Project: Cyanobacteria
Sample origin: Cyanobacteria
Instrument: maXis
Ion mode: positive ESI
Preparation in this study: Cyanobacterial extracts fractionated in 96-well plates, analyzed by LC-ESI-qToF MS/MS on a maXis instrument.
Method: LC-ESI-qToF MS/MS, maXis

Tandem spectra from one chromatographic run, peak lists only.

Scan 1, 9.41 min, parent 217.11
95.82 4
100.19 4
100.88 4
122.05 5
155.08 5
158.96 4
182.66 6
183.07 4
204.66 5
215.05 4
215.09 5
215.12 12
217.06 4
217.10 100

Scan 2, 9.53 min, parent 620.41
166.09 6
261.07 6
288.94 6
331.19 7
401.97 6
424.32 7
492.47 7
582.82 7
584.39 9
617.40 7
617.93 13
618.43 13
620.24 11
620.41 100

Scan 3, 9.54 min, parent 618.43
127.14 54
135.10 53
176.57 57
243.94 51
270.97 53
295.17 58
298.92 53
315.16 63
422.89 58
455.29 58
551.10 64
568.49 63
612.33 66
618.44 100

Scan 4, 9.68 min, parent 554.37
88.71 7
218.12 7
320.18 7
411.22 8
491.97 6
510.01 7
528.50 8
536.51 7
543.87 7
551.35 20
551.89 16
552.36 16
552.39 13
554.37 100

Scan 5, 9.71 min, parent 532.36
204.06 6
226.95 16
261.12 7
331.19 7
335.05 7
356.80 6
420.81 7
431.93 7
522.37 7
529.32 15
529.89 10
530.32 12
532.36 100
532.53 9

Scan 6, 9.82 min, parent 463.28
158.97 47
223.07 21
223.16 23
226.95 30
244.96 21
327.93 23
352.63 20
382.21 23
428.24 24
441.91 22
460.27 28
460.81 27
461.09 20
463.29 100

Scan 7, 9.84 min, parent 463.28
133.09 24
227.95 22
242.29 32
288.93 31
292.27 27
315.25 22
421.28 22
452.29 28
460.29 27
461.24 24
461.28 26
463.17 24
463.27 100
463.42 22

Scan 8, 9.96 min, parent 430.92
108.36 7
120.99 6
148.27 6
158.96 11
184.89 9
221.44 6
226.95 100
227.95 6
276.16 6
320.87 6
371.23 7
415.25 9
429.31 13
431.26 7

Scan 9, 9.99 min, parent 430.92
158.96 20
226.95 100
227.95 9
245.07 6
294.94 8
295.09 6
362.94 8
377.21 6
397.25 6
404.16 7
428.23 6
429.17 13
429.21 8
429.31 11

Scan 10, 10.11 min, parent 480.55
123.12 3
172.12 3
172.91 3
184.89 3
272.60 4
310.18 3
371.91 4
372.65 4
405.37 4
477.24 6
477.78 3
478.28 3
480.55 100
480.92 4

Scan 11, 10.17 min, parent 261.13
89.51 6
137.13 5
206.12 8
217.88 6
234.07 7
257.87 6
259.08 5
259.12 5
261.13 100

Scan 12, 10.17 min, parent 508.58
74.96 7
259.14 8
261.13 7
268.30 7
300.01 7
306.89 8
306.97 7
339.92 7
374.88 8
414.79 7
457.10 8
506.53 8
508.33 23
508.58 100

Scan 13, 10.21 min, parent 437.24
167.14 6
184.89 14
186.88 8
252.88 7
254.14 6
259.08 7
286.03 7
299.09 7
320.86 10
321.87 10
372.16 7
378.79 7
435.73 6
437.24 100

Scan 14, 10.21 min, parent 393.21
87.53 7
90.97 7
149.02 8
158.96 22
167.04 13
186.89 8
191.08 8
347.88 7
391.15 8
391.20 9
393.14 10
393.21 100
393.29 11
393.37 8

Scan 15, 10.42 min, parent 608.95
158.96 57
200.95 100
407.00 63
408.93 61
430.91 59
441.28 58
492.57 63
540.88 63
573.83 71
578.37 74
605.35 61
606.94 59
607.41 75
609.08 70

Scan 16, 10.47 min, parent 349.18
146.93 8
221.98 6
263.02 6
337.95 6
347.13 6
347.22 5
347.25 15
349.18 100

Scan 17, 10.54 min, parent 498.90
213.20 13
226.95 100
294.94 15
301.28 10
311.48 10
359.22 11
362.93 14
394.32 9
431.92 10
441.32 11
495.45 11
495.57 18
496.57 9
497.31 10

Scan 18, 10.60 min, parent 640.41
158.96 22
215.06 31
265.96 22
272.84 26
283.26 35
358.30 22
394.20 24
432.93 23
447.88 22
637.39 24
638.46 25
640.41 100
640.48 33
640.59 25

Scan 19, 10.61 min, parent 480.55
94.87 8
162.90 8
184.89 7
218.06 9
258.28 7
285.34 7
291.22 8
417.74 8
441.30 76
441.35 10
442.31 11
477.31 12
478.31 7
480.55 100

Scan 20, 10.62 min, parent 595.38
173.08 15
184.89 16
226.95 11
252.88 11
271.16 10
294.95 9
362.92 11
389.86 11
456.84 17
490.84 10
525.30 12
593.31 17
595.27 11
595.38 100

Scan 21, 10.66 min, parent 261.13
70.06 3
102.10 5
132.23 3
175.11 4
180.99 4
200.06 3
259.11 8
259.16 4
260.77 3
261.10 4
261.13 100

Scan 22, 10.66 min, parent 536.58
122.10 18
129.99 7
158.97 7
240.97 6
282.28 7
284.30 17
298.92 6
355.23 8
359.81 7
490.82 6
491.52 7
533.33 10
534.86 6
536.58 100

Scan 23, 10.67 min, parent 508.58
226.95 9
242.28 6
306.89 14
376.88 6
434.83 5
438.26 6
441.30 15
441.89 5
468.98 5
470.31 5
508.26 6
508.32 7
508.58 100
508.75 7

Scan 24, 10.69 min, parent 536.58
136.65 6
158.96 6
172.86 6
174.94 7
201.08 6
243.92 6
254.28 6
265.96 8
284.29 17
341.36 8
361.66 6
423.46 6
458.94 6
536.58 100

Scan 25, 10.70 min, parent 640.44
189.09 31
226.95 64
298.98 22
314.29 22
336.92 22
430.91 25
447.86 22
470.83 23
569.31 29
610.33 24
638.46 35
638.61 25
640.44 100
640.60 61

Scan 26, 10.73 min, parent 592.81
184.89 40
252.88 58
288.93 36
318.87 40
320.86 41
388.86 37
430.92 45
441.35 38
442.30 40
456.83 45
464.54 38
520.08 39
525.30 100
590.42 50

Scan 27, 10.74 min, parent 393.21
98.41 7
166.09 8
184.89 7
198.01 7
226.95 7
233.04 9
239.16 10
243.12 8
251.05 8
285.83 7
362.20 9
391.19 7
393.08 7
393.21 100

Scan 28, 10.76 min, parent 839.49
158.96 15
226.95 62
265.96 13
294.94 11
362.93 21
430.91 28
498.90 15
566.89 31
583.25 16
634.87 23
635.86 11
702.86 51
770.85 18
839.49 100

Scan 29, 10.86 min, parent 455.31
178.03 4
184.89 6
252.88 7
320.87 4
342.01 5
413.26 7
415.27 5
419.75 5
427.07 4
453.21 5
453.29 12
455.21 6
455.31 100
455.50 4

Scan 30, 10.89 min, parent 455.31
184.89 11
187.03 6
216.93 5
320.86 6
333.12 5
413.24 5
413.28 5
419.18 4
452.29 4
452.40 5
452.80 5
453.21 5
455.31 100
455.49 4

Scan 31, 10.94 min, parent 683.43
158.96 10
191.03 8
226.96 9
290.20 9
299.92 9
348.80 7
369.10 8
430.91 11
552.76 9
610.40 7
614.34 9
683.44 100
683.51 13
683.67 7

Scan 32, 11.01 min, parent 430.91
141.16 4
158.96 11
172.12 4
226.95 100
227.95 5
294.94 9
320.87 10
362.93 4
415.25 6
428.23 8
429.18 6
429.24 6
429.32 16
431.27 5

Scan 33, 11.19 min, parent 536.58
129.99 10
226.95 15
254.28 6
265.96 14
284.29 14
333.95 6
469.32 10
492.55 8
493.54 6
498.65 6
534.56 12
534.82 6
536.41 6
536.57 100

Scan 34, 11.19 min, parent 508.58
56.55 7
125.02 9
183.10 7
226.95 8
252.88 8
371.16 8
437.23 8
439.16 12
441.30 10
469.33 13
505.83 8
506.54 13
508.33 16
508.58 100

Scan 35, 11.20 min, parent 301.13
93.04 6
122.57 7
129.99 7
184.72 6
184.89 16
186.89 6
248.47 5
254.88 5
274.15 5
299.15 7
301.13 100
301.17 12
301.28 5
301.32 5

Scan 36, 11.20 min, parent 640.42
160.97 25
219.16 28
226.95 40
228.96 32
436.95 26
448.89 31
492.55 25
541.51 26
637.87 25
638.21 58
640.20 37
640.41 100
640.58 33
640.68 28

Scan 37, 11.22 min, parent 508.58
51.08 7
146.47 7
371.16 9
372.98 7
421.21 7
437.26 8
441.16 6
441.30 11
469.33 8
475.29 8
505.27 7
508.34 10
508.58 100
508.81 8

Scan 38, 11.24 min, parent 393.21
149.02 4
149.05 4
158.97 3
226.95 12
238.90 4
238.95 3
324.81 5
346.79 4
379.31 4
390.24 3
391.20 5
391.27 4
391.70 4
393.21 100

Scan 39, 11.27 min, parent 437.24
184.89 8
227.21 9
269.90 7
301.94 7
320.86 23
322.12 7
323.16 9
353.98 9
365.69 9
375.25 7
434.20 10
434.29 10
435.28 8
437.23 100

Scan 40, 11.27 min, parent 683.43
144.10 9
158.96 16
236.15 14
265.95 12
305.15 9
334.07 10
362.92 11
369.02 9
388.82 10
446.34 33
474.38 17
475.38 11
648.39 9
683.43 100

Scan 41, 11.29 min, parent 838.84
158.96 14
226.95 100
265.96 18
362.92 16
430.91 49
431.91 20
498.91 19
566.89 75
567.89 19
583.25 36
634.87 32
702.86 67
771.49 15
772.49 15

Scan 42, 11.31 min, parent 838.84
64.15 10
226.95 100
362.92 20
430.91 11
498.89 11
566.89 21
567.89 11
583.25 26
585.26 10
634.87 18
702.85 23
746.80 10
770.85 14
771.48 18

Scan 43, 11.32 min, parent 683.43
100.55 10
158.97 12
226.95 16
236.15 22
272.99 9
297.24 10
311.17 10
313.14 10
446.34 14
457.39 10
474.38 33
598.36 10
663.45 10
683.43 100

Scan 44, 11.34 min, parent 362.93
90.98 5
156.04 5
158.96 76
226.89 5
226.95 100
228.97 6
264.01 6
286.30 5
292.86 5
361.14 20
361.18 6
362.69 20
363.17 34
363.24 6

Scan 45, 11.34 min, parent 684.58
227.19 15
236.15 58
271.16 14
329.16 15
401.94 15
446.35 35
447.34 20
447.90 23
457.37 21
474.38 39
475.39 32
498.90 22
684.44 65
684.58 100

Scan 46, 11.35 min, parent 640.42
177.11 19
226.95 23
283.26 17
292.14 22
294.94 17
311.28 18
313.16 18
508.32 24
574.52 18
580.49 19
636.42 18
640.41 100
640.51 18
640.58 25

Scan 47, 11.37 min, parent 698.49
125.11 9
158.96 9
185.13 8
226.95 51
257.06 7
265.96 9
311.29 8
362.93 10
430.91 20
566.90 14
696.44 7
696.64 8
698.48 100
698.58 12

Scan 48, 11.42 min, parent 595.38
200.14 8
226.72 11
226.95 21
281.30 9
320.86 11
362.93 11
430.92 9
492.54 13
506.58 10
525.29 18
526.27 8
592.87 8
595.11 9
595.38 100

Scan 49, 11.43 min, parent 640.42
226.95 31
326.91 21
369.79 23
504.93 26
544.73 23
569.31 44
569.38 29
570.32 25
602.89 28
637.40 23
637.71 23
637.97 23
640.42 100
640.60 26

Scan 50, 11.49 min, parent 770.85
158.96 20
226.95 100
265.97 12
294.94 14
362.92 18
430.91 30
498.90 42
566.88 27
634.86 33
635.88 12
701.40 14
702.87 17
768.50 10
770.83 14

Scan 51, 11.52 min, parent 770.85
56.95 9
129.99 8
158.96 22
226.95 100
227.96 12
362.92 15
430.91 25
469.93 8
474.41 9
496.33 10
498.90 16
566.89 24
634.88 19
665.91 8

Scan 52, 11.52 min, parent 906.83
158.96 14
226.95 100
265.96 11
294.94 16
362.93 20
430.92 18
498.91 12
566.89 11
634.87 34
702.86 22
703.88 13
770.86 13
839.51 10
903.56 14

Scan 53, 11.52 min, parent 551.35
282.31 10
283.31 10
356.88 9
430.92 10
464.51 14
467.11 10
481.03 8
481.25 12
492.55 11
495.85 9
518.31 9
546.50 12
549.32 9
551.35 100

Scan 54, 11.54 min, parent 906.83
226.95 100
294.94 23
362.92 58
430.92 21
469.92 18
494.56 23
498.91 27
634.88 46
702.86 34
770.86 50
770.94 18
903.57 27
904.57 34
906.56 26

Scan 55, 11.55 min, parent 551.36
226.96 11
254.28 15
270.28 10
300.11 10
430.94 10
446.90 9
465.26 12
481.26 27
508.55 17
548.37 9
548.84 11
549.34 9
551.35 100
551.62 19

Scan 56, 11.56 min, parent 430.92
158.96 22
159.00 3
226.95 100
227.95 7
265.97 3
294.94 7
320.86 4
362.93 4
428.30 3
429.16 4
429.21 4
429.25 3
429.27 3
429.31 20

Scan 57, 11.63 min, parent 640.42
129.99 17
222.07 18
261.13 15
282.32 15
301.17 15
329.25 15
404.91 15
430.89 18
502.97 15
570.11 15
637.41 18
637.47 16
640.41 100
640.50 17

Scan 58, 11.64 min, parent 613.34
184.89 17
226.95 18
347.88 9
481.25 11
486.45 9
546.10 10
582.41 10
609.68 12
610.40 11
610.68 10
611.42 27
613.34 100
613.48 16
613.54 13

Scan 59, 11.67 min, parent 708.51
226.95 18
236.15 20
439.20 15
472.36 19
474.38 45
475.38 18
495.26 100
496.27 25
551.33 31
552.33 17
663.45 63
664.46 22
706.55 14
708.51 75

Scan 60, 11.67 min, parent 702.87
158.96 30
226.95 100
227.96 17
362.92 35
401.93 11
430.91 57
431.91 10
495.27 12
498.90 23
566.89 20
632.51 11
663.46 11
700.76 11
702.54 13

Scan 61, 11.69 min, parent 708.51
236.15 17
439.20 19
474.38 21
475.39 8
495.26 100
496.27 25
551.33 40
552.33 17
607.39 24
608.39 12
663.45 55
664.46 32
665.46 11
708.51 63

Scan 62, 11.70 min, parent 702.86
90.97 13
158.96 77
226.95 100
362.93 25
430.91 84
498.90 20
566.88 33
607.40 15
620.49 14
663.46 34
698.98 13
699.55 26
700.55 16
700.59 23

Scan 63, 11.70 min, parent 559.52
182.90 7
261.13 9
270.97 10
352.89 7
423.15 8
491.21 8
501.39 8
515.28 10
529.32 13
556.53 9
557.34 8
559.38 12
559.52 100
559.59 8

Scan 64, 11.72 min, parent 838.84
158.96 18
173.08 69
174.08 18
176.16 8
226.95 100
294.93 10
296.94 16
362.92 26
430.91 17
498.90 15
566.89 25
634.88 9
702.86 18
838.57 9

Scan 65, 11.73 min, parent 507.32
143.03 12
282.27 13
294.95 11
320.86 10
421.21 10
437.24 15
437.31 10
439.24 15
448.90 10
450.23 10
460.22 11
505.32 17
507.33 100
507.53 15

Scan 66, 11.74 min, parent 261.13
52.45 4
66.64 5
86.53 4
109.09 5
127.04 5
173.10 4
182.17 4
243.88 5
258.96 4
259.11 12
259.16 5
261.13 100

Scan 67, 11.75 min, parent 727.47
685.44 100
686.44 51
687.44 11
688.44 2
727.46 4

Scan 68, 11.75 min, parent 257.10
185.04 7
196.55 6
219.17 7
255.17 7
257.10 100
257.14 10

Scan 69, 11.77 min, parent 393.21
129.99 6
158.97 7
215.84 6
226.95 26
256.96 6
273.74 5
333.91 5
347.21 5
349.18 5
391.17 5
391.21 6
391.33 6
392.84 6
393.21 100

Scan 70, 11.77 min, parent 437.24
125.05 7
158.96 6
184.89 6
226.95 8
243.94 6
252.88 6
345.16 8
434.28 10
434.75 8
435.19 5
435.23 7
437.23 100
437.31 7
437.36 6

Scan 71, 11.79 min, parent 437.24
129.99 7
195.12 9
233.08 7
253.87 7
302.99 6
317.01 6
423.87 8
434.13 7
434.29 6
434.75 7
435.23 12
437.19 7
437.23 100
437.30 7

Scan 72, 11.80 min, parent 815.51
135.00 11
150.13 13
158.96 20
185.11 10
226.95 16
263.17 10
269.95 11
311.00 12
485.79 14
539.28 13
812.71 14
813.74 17
815.52 100
815.62 11

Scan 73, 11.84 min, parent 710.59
226.95 8
236.15 14
404.92 7
439.20 8
472.36 9
474.38 21
475.38 7
495.27 10
607.38 16
663.45 25
664.46 13
706.56 8
708.51 31
710.59 100

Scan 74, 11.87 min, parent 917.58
226.95 64
300.99 30
430.92 34
447.90 40
494.56 51
495.56 31
551.26 83
552.27 58
592.82 40
696.48 32
789.99 32
791.01 31
830.55 38
917.58 100

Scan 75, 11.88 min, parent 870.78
158.96 12
226.95 100
228.96 9
265.97 15
362.93 15
388.85 10
430.92 22
443.31 10
498.90 16
566.90 13
593.58 10
634.88 9
702.87 11
870.73 14

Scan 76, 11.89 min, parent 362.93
90.98 5
94.71 4
124.59 3
130.01 4
158.96 79
159.97 8
199.12 3
224.99 3
226.92 3
226.95 100
227.95 6
361.14 7
361.23 8
363.17 14

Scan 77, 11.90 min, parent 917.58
226.95 63
227.97 16
257.10 15
300.99 18
494.56 15
522.59 15
551.27 100
566.89 34
640.23 16
677.99 29
702.86 16
711.40 15
914.87 18
917.57 48

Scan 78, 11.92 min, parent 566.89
158.96 57
226.95 100
254.28 9
294.94 18
328.89 9
362.93 42
363.93 13
430.91 20
431.91 9
522.56 24
523.55 18
548.57 12
565.37 9
566.61 12

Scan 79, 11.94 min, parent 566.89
158.96 20
226.95 100
265.96 8
282.31 11
294.94 28
362.93 62
430.91 46
431.92 10
498.90 9
522.56 34
523.56 11
529.83 9
563.39 8
566.62 20

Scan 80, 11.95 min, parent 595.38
226.95 53
230.12 11
347.16 11
362.93 29
424.48 11
430.91 18
437.50 11
460.02 11
525.29 40
526.30 14
592.39 12
592.64 15
595.38 100
595.71 13

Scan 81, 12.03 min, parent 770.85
46.24 9
158.96 29
226.95 100
292.96 9
294.94 16
362.92 23
430.91 34
469.92 12
498.90 29
566.89 14
634.87 37
702.86 20
769.07 8
770.84 18

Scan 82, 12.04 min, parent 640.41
132.10 29
158.97 38
173.02 32
189.58 30
226.95 52
283.25 33
362.93 37
370.24 38
443.27 33
513.27 28
537.33 31
570.33 33
637.53 30
640.41 100

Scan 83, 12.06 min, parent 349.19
188.94 6
280.99 5
281.94 5
313.21 5
347.04 5
347.17 6
347.25 6
349.18 100

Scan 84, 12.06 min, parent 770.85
158.96 25
215.14 8
226.95 100
227.96 15
265.96 17
294.94 15
362.92 40
430.91 42
431.91 9
432.70 9
498.91 30
566.88 26
567.89 13
767.51 12

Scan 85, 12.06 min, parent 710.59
226.95 22
236.15 13
294.95 13
301.17 15
472.36 27
474.37 29
475.38 18
495.26 14
496.26 15
552.33 15
666.60 11
707.44 21
708.54 21
710.59 100

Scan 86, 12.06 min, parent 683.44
140.74 8
178.16 7
221.08 7
226.96 14
244.13 7
269.25 7
388.84 7
446.34 12
446.37 7
474.38 10
531.53 7
613.33 9
679.71 7
683.43 100

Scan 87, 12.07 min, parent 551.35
143.03 6
161.10 5
216.61 7
265.96 7
284.27 5
327.21 5
469.23 5
481.26 15
508.54 100
509.54 27
548.38 6
548.58 7
549.58 9
551.35 35

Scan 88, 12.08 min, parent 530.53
158.96 3
215.09 2
226.95 12
228.95 1
294.93 1
325.06 1
333.91 1
439.75 1
462.28 1
527.39 2
528.55 3
530.34 2
530.53 100
530.81 2

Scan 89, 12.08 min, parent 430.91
110.10 5
133.70 6
136.94 6
158.96 35
165.09 6
177.12 5
226.95 100
227.96 6
329.24 5
362.92 7
415.25 5
428.36 6
429.18 8
429.32 24

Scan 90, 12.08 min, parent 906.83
158.97 31
226.95 100
242.93 7
294.94 11
362.92 18
430.91 10
566.88 10
631.25 7
634.88 17
702.86 8
770.84 16
838.82 11
903.55 14
904.56 11

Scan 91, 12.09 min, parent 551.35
222.14 4
254.29 5
278.62 4
282.31 6
482.27 6
508.54 100
508.98 4
509.55 39
510.55 7
548.38 4
548.58 5
549.31 6
551.35 32
551.63 5
